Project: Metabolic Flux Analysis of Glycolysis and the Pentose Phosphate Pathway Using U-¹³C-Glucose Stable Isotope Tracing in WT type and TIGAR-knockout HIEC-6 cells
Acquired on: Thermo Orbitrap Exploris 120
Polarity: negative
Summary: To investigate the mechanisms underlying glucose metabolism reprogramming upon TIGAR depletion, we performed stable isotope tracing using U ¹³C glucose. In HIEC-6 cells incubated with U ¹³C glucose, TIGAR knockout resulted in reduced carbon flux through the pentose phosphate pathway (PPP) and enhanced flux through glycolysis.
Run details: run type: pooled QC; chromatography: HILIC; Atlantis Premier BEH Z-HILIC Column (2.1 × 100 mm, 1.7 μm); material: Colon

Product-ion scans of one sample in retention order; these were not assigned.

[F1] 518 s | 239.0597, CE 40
223.028,1.000
203.087,0.572
202.079,0.506
201.072,0.201
116.929,0.175
59.014,0.134
115.921,0.118
91.022,0.086
194.906,0.085
93.001,0.063

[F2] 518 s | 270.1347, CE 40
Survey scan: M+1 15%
203.087,1.000
202.079,0.984
201.072,0.360
270.136,0.064
207.104,0.040
139.076,0.036
118.080,0.031
203.035,0.031
86.072,0.030

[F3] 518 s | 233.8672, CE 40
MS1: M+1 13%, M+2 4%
203.087,1.000
202.079,0.979
201.072,0.348
189.878,0.155
159.867,0.093
233.868,0.042
185.994,0.036
187.862,0.031
129.122,0.028

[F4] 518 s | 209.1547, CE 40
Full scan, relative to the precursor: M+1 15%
203.087,1.000
202.079,0.965
201.072,0.324
209.155,0.257
99.926,0.094
134.895,0.075
202.977,0.039

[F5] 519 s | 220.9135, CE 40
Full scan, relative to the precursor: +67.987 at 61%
203.087,1.000
202.079,0.953
156.921,0.364
201.072,0.293
59.014,0.182
220.913,0.062
138.911,0.061
202.103,0.055
178.984,0.048
115.921,0.046

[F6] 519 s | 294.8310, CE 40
203.087,1.000
202.079,0.953
276.821,0.516
201.071,0.346
294.833,0.168
116.929,0.164
259.818,0.161
194.906,0.085
176.897,0.039
109.962,0.034

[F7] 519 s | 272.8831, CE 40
202.079,1.000
203.087,0.847
116.929,0.831
201.071,0.311
272.884,0.197
247.168,0.027

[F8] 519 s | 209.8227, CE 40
203.087,1.000
202.079,0.892
201.072,0.304
209.823,0.295
99.926,0.196
84.991,0.082
202.978,0.037
151.990,0.028

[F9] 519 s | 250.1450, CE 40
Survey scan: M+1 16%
203.087,1.000
202.079,0.862
201.072,0.461
250.146,0.301
53.058,0.031
219.081,0.028

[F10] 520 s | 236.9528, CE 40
116.929,1.000
59.014,0.927
202.079,0.507
203.087,0.497
201.071,0.156
60.017,0.064
162.916,0.055
133.968,0.044
177.958,0.035
194.982,0.034

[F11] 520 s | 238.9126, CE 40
223.028,1.000
202.079,0.615
203.087,0.545
201.072,0.208
116.929,0.186
59.014,0.171
115.921,0.125
194.906,0.105
74.991,0.079
91.022,0.079

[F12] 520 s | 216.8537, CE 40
199.851,1.000
116.929,0.784
216.854,0.711
203.087,0.308
202.079,0.289
59.014,0.166
201.072,0.109
99.926,0.049
174.993,0.035
199.827,0.026

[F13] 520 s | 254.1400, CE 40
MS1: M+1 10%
202.079,1.000
203.087,0.911
201.071,0.310
180.067,0.208
254.141,0.156
167.072,0.110
197.070,0.045

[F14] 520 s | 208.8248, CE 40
202.079,1.000
203.087,0.980
201.072,0.358
208.825,0.283
134.895,0.103
139.010,0.035

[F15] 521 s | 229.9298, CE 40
202.079,1.000
203.087,0.968
201.071,0.298
202.977,0.043
220.128,0.033

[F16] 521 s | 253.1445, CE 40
202.079,1.000
203.087,0.947
201.071,0.338
209.155,0.148
202.979,0.034
125.986,0.034

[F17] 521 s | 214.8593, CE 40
203.087,1.000
202.079,0.961
197.857,0.406
201.071,0.306
214.859,0.227
114.934,0.195
116.929,0.151
209.079,0.048
59.014,0.048
202.979,0.041

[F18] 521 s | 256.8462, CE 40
202.079,1.000
203.087,0.956
116.929,0.729
201.072,0.350

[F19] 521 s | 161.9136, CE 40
115.921,1.000
161.914,0.208
117.929,0.098
99.926,0.046
120.033,0.026
135.928,0.022

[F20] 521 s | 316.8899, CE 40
203.087,1.000
116.929,0.954
202.079,0.938
201.072,0.267
194.906,0.265
229.160,0.204
176.896,0.070
59.014,0.052
77.023,0.042
231.069,0.039

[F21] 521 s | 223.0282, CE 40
202.079,1.000
203.087,0.964
201.072,0.333
74.991,0.194
61.988,0.095
150.010,0.086
129.859,0.054

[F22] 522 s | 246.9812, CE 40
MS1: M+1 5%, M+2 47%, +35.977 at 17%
202.079,1.000
203.087,0.966
201.071,0.325
59.014,0.316
141.017,0.158
202.056,0.071
82.963,0.035
59.949,0.029

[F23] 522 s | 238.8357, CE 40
223.028,1.000
202.079,0.507
203.087,0.486
116.929,0.198
238.836,0.174
194.906,0.153
115.921,0.145
201.072,0.132
59.014,0.128
74.991,0.087

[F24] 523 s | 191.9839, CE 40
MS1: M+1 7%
59.014,1.000
132.970,0.206
167.801,0.145
176.959,0.123

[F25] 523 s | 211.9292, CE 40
202.079,1.000
203.087,0.972
201.072,0.314
167.928,0.302
185.940,0.241
169.909,0.180
64.970,0.155
59.014,0.132
187.920,0.124
152.916,0.113

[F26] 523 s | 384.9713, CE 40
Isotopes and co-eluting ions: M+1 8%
202.079,1.000
203.087,0.931
201.072,0.323
75.102,0.034
310.235,0.033
175.012,0.031
231.218,0.027

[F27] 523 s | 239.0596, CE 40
223.028,1.000
202.079,0.542
203.087,0.528
116.928,0.164
194.906,0.150
201.072,0.148
115.921,0.114
59.014,0.110
91.022,0.095
74.991,0.059

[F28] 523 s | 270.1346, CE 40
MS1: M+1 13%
203.087,1.000
202.079,0.966
201.072,0.326
270.135,0.097
138.069,0.051
231.752,0.032

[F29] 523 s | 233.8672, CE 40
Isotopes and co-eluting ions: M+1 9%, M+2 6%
202.079,1.000
203.087,0.871
201.072,0.368
189.877,0.152
159.867,0.095
233.867,0.041
115.868,0.032
104.056,0.030
99.926,0.027

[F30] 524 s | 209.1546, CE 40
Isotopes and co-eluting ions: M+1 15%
203.087,1.000
202.079,0.845
201.072,0.351
209.155,0.300
134.895,0.120
99.926,0.083
202.057,0.033

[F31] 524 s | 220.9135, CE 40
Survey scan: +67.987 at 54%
202.079,1.000
203.087,1.000
156.921,0.472
201.071,0.358
59.014,0.196
138.911,0.114
220.914,0.078
202.056,0.071
178.985,0.048
115.922,0.039

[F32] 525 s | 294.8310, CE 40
202.079,1.000
203.087,0.929
276.821,0.487
201.071,0.259
116.929,0.206
294.831,0.154
259.819,0.148
194.907,0.077
176.896,0.060
77.063,0.030

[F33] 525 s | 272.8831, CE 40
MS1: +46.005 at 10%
203.087,1.000
202.079,0.980
116.929,0.805
201.071,0.352
272.883,0.157
229.159,0.043
60.047,0.034
52.907,0.033
217.813,0.032
102.028,0.030

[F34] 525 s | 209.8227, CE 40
203.087,1.000
202.079,0.919
209.823,0.350
201.071,0.344
99.925,0.157
202.103,0.052
84.991,0.052
203.035,0.033
159.174,0.030
71.966,0.029

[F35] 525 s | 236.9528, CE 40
116.929,1.000
59.014,0.805
203.087,0.629
202.079,0.589
201.072,0.194
60.017,0.057
194.983,0.046
133.969,0.045
162.917,0.033
177.958,0.031

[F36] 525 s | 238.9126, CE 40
223.028,1.000
203.087,0.642
202.079,0.588
201.072,0.185
116.929,0.178
59.014,0.155
115.921,0.130
194.906,0.100
91.022,0.086
74.991,0.074

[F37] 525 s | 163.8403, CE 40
163.840,1.000
66.393,0.110

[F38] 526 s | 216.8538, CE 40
199.851,1.000
116.929,0.740
216.854,0.698
203.087,0.371
202.079,0.347
59.014,0.133
201.072,0.105
99.926,0.044
174.992,0.039
199.827,0.028

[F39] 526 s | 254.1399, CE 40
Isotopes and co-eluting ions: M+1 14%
203.087,1.000
202.079,0.856
201.072,0.349
180.067,0.145
254.140,0.097
167.072,0.061
219.084,0.024
116.077,0.024

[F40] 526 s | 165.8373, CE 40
165.838,1.000
79.957,0.132
134.878,0.117

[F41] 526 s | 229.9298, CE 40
203.087,1.000
202.079,0.914
201.072,0.266
53.379,0.029
69.404,0.025
69.625,0.025
146.290,0.023
56.418,0.022

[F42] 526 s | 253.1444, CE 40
203.087,1.000
202.079,0.887
201.072,0.295
209.155,0.119
203.052,0.026

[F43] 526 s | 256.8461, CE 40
203.087,1.000
202.079,0.955
116.929,0.713
201.071,0.335
99.926,0.043
203.051,0.030
218.965,0.027
158.045,0.026
60.952,0.026
58.026,0.025

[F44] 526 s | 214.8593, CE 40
202.079,1.000
203.087,0.975
201.071,0.326
197.857,0.302
214.860,0.196
116.929,0.124
114.934,0.077
61.988,0.035
203.035,0.031
92.928,0.029

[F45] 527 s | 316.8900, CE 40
202.079,1.000
203.087,0.928
116.929,0.615
201.071,0.299
194.906,0.183
229.160,0.096
176.896,0.036
298.883,0.032
273.147,0.032
59.014,0.026

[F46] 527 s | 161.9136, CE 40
115.921,1.000
161.914,0.191
117.929,0.160
143.926,0.047
120.031,0.029
61.988,0.028
101.030,0.023

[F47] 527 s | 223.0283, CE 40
202.079,1.000
203.087,0.955
201.071,0.386
74.991,0.114
150.011,0.058
61.988,0.055
207.996,0.048
93.001,0.035
75.990,0.031
142.097,0.029

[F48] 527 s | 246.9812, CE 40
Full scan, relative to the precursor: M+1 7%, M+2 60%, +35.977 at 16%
203.087,1.000
202.079,0.915
201.071,0.326
59.014,0.276
141.017,0.096
71.065,0.026
135.072,0.024

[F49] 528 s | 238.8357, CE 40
223.028,1.000
203.087,0.595
202.079,0.564
201.071,0.221
116.929,0.189
238.837,0.157
194.906,0.130
115.921,0.110
59.014,0.100
91.022,0.080

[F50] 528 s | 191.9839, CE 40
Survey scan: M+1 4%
59.014,1.000
141.567,0.163
50.689,0.156
61.989,0.147
59.885,0.145
143.026,0.142
129.513,0.136

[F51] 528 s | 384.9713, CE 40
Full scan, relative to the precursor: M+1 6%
203.087,1.000
202.079,0.936
201.072,0.320
100.934,0.055
219.084,0.030
221.229,0.029
331.052,0.028

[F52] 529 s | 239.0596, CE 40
223.029,1.000
203.087,0.491
202.079,0.485
116.929,0.184
201.072,0.159
194.906,0.126
91.022,0.101
59.014,0.094
115.921,0.087
93.002,0.058

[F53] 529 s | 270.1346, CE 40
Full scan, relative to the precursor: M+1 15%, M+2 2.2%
202.079,1.000
203.087,0.969
201.072,0.370
270.136,0.085
138.068,0.038
183.066,0.035
218.227,0.033
110.934,0.031

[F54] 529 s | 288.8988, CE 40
203.087,1.000
202.079,0.978
201.071,0.344
229.885,0.153
244.910,0.090
288.898,0.050
210.898,0.028
78.063,0.026

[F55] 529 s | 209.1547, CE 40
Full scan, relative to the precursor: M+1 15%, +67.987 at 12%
202.079,1.000
203.087,0.975
201.072,0.310
209.155,0.281
134.895,0.100
99.926,0.053
202.978,0.049
198.772,0.033

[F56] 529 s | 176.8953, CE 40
176.895,1.000
116.929,0.651
76.970,0.373
94.981,0.324

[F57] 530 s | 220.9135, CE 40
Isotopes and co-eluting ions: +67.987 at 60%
203.087,1.000
202.079,0.905
156.921,0.369
201.072,0.284
59.014,0.157
138.911,0.117
178.984,0.052
220.914,0.051
115.922,0.036
95.948,0.028

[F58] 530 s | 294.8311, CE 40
203.087,1.000
202.079,0.961
276.821,0.415
201.071,0.309
116.929,0.186
294.831,0.131
259.819,0.111
194.907,0.096
176.896,0.044
169.805,0.028

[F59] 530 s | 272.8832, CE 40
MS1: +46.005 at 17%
202.079,1.000
203.087,0.982
116.929,0.541
201.072,0.323
272.884,0.115
269.052,0.031
168.929,0.030

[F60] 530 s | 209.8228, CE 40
202.079,1.000
203.087,0.999
209.823,0.360
201.071,0.342
99.926,0.136
84.991,0.063
202.103,0.057
201.032,0.031
58.938,0.027

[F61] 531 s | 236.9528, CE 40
116.929,1.000
59.014,0.981
202.079,0.747
203.087,0.690
201.072,0.231
133.968,0.060
60.017,0.047
156.921,0.042
99.926,0.040
194.982,0.036

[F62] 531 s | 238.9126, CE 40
223.028,1.000
203.087,0.524
202.079,0.489
116.928,0.201
201.072,0.179
194.906,0.120
115.921,0.108
91.022,0.095
59.014,0.090
74.991,0.079

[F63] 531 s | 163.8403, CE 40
163.840,1.000
97.064,0.077
50.691,0.071

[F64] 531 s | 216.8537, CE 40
199.851,1.000
116.929,0.792
216.854,0.778
203.087,0.394
202.079,0.387
201.072,0.107
59.014,0.106
99.926,0.048
174.993,0.027
199.876,0.023

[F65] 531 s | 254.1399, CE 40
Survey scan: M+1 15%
203.087,1.000
202.079,0.958
201.072,0.354
180.067,0.257
254.140,0.128
167.072,0.077
197.070,0.062
114.936,0.028
115.921,0.028
85.105,0.025

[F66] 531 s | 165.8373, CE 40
165.837,1.000
79.958,0.107
70.957,0.082

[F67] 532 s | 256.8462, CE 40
203.087,1.000
202.079,0.933
116.929,0.929
201.071,0.316
99.926,0.044
94.925,0.030
110.137,0.028
102.879,0.028

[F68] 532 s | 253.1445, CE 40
203.087,1.000
202.079,0.907
201.071,0.286
209.154,0.147
222.913,0.033
240.746,0.032
53.071,0.029
202.977,0.029

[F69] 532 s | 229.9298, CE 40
203.087,1.000
202.079,0.882
201.071,0.262
202.978,0.027
79.895,0.026

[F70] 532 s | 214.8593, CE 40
203.087,1.000
202.079,0.903
201.072,0.318
197.856,0.267
214.859,0.207
116.929,0.143
114.934,0.088
202.056,0.059
203.050,0.040
61.989,0.034

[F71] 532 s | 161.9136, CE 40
115.921,1.000
161.914,0.213
117.929,0.207
99.926,0.035
143.925,0.030
79.924,0.021

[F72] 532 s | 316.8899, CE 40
202.079,1.000
203.087,0.993
116.929,0.829
201.072,0.321
194.906,0.182
229.159,0.135
176.896,0.054
298.882,0.046
56.068,0.030

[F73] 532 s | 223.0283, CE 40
202.079,1.000
203.087,0.998
201.072,0.249
74.991,0.111
61.988,0.080
75.990,0.076
150.011,0.059
202.979,0.046
149.009,0.041
207.999,0.041

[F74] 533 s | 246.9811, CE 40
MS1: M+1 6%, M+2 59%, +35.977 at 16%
203.087,1.000
202.079,0.917
59.014,0.303
201.072,0.290
141.017,0.121
203.032,0.033

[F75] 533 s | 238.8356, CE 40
223.028,1.000
203.087,0.558
202.079,0.538
116.929,0.213
201.072,0.182
238.836,0.135
194.906,0.122
59.014,0.103
115.921,0.101
74.991,0.093

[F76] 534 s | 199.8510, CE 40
199.851,1.000
99.926,0.404
114.934,0.176

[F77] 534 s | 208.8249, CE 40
202.079,1.000
203.087,0.983
201.072,0.285
208.825,0.284
134.895,0.131
99.926,0.045
60.888,0.028
69.936,0.027

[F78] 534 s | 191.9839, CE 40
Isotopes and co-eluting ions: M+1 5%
59.014,1.000
145.865,0.292
102.976,0.282

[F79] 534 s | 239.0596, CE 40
223.029,1.000
203.087,0.425
202.079,0.411
116.929,0.183
194.906,0.134
201.071,0.119
91.022,0.091
59.014,0.085
115.921,0.083
93.001,0.065

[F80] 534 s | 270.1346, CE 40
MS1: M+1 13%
203.087,1.000
202.079,0.934
201.072,0.264
270.135,0.061
139.076,0.047
202.980,0.035
202.054,0.032
73.935,0.031
167.073,0.030
138.070,0.030

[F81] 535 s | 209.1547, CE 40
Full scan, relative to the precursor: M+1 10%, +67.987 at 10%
203.087,1.000
202.079,0.980
201.071,0.360
209.155,0.312
134.895,0.112
99.926,0.089
59.971,0.033
105.924,0.031
139.159,0.028
202.058,0.020

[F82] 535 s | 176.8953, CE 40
116.929,1.000
176.895,0.868
94.981,0.588
76.970,0.435
64.040,0.182
93.879,0.168

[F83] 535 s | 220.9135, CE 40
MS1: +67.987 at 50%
202.079,1.000
203.087,0.942
156.921,0.474
201.071,0.355
59.014,0.165
138.911,0.079
220.913,0.055
115.921,0.035

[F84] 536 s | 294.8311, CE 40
203.087,1.000
202.079,0.991
276.821,0.469
201.071,0.298
116.928,0.151
294.832,0.146
259.819,0.127
194.906,0.099
177.904,0.029

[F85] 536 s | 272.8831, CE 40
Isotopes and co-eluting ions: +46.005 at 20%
203.087,1.000
202.079,0.938
116.929,0.427
201.071,0.291
272.884,0.076
229.160,0.042
168.927,0.032
56.026,0.031
59.998,0.025

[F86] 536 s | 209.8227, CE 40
202.079,1.000
203.087,0.913
209.823,0.384
201.071,0.329
99.926,0.233
84.991,0.076
155.196,0.031
61.913,0.027
80.011,0.027

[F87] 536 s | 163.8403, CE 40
163.840,1.000
117.919,0.092
78.928,0.061

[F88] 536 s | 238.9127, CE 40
223.029,1.000
203.087,0.436
202.079,0.426
116.929,0.213
201.072,0.130
194.906,0.123
115.921,0.096
91.022,0.094
74.991,0.084
59.014,0.065

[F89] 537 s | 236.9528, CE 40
116.929,1.000
59.014,0.859
202.079,0.855
203.087,0.811
201.071,0.272
133.969,0.065
194.982,0.057
60.017,0.049
100.934,0.046
202.103,0.041

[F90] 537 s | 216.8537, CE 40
199.851,1.000
116.929,0.757
216.854,0.673
202.079,0.319
203.087,0.306
201.071,0.129
59.014,0.082
99.926,0.039
61.988,0.027
199.875,0.026

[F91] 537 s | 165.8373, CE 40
165.838,1.000
79.958,0.071

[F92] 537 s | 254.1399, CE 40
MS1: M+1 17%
202.079,1.000
203.087,0.980
201.071,0.302
180.067,0.248
254.140,0.173
167.072,0.109
197.070,0.048
202.979,0.042
144.096,0.031
146.938,0.026

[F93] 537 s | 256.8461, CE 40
116.929,1.000
203.087,0.942
202.079,0.873
201.072,0.296
202.103,0.032
207.911,0.026
156.156,0.026

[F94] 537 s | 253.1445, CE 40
202.079,1.000
203.087,0.949
201.072,0.301
209.154,0.191

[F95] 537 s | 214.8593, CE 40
202.079,1.000
203.087,0.932
201.072,0.341
197.857,0.310
214.860,0.217
116.929,0.119
114.934,0.102
202.979,0.040
61.988,0.039
59.014,0.035

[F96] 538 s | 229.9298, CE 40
203.087,1.000
202.079,0.937
201.072,0.312
76.940,0.034
99.114,0.033
105.044,0.032

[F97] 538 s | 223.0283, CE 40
203.087,1.000
202.079,0.927
201.072,0.274
74.991,0.096
150.010,0.066
93.001,0.061
207.998,0.061
61.988,0.059
205.886,0.051
149.010,0.032

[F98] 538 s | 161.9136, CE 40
115.921,1.000
161.914,0.210
117.929,0.168
143.926,0.040
66.010,0.032
120.032,0.029
138.074,0.020

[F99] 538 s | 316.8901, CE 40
202.079,1.000
203.087,0.969
116.929,0.911
201.072,0.342
194.906,0.183
229.159,0.147
176.895,0.065
273.151,0.044
203.051,0.033
214.137,0.030

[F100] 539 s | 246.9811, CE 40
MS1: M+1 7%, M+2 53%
202.079,1.000
203.087,0.944
201.071,0.291
59.014,0.267
141.017,0.140
202.979,0.029
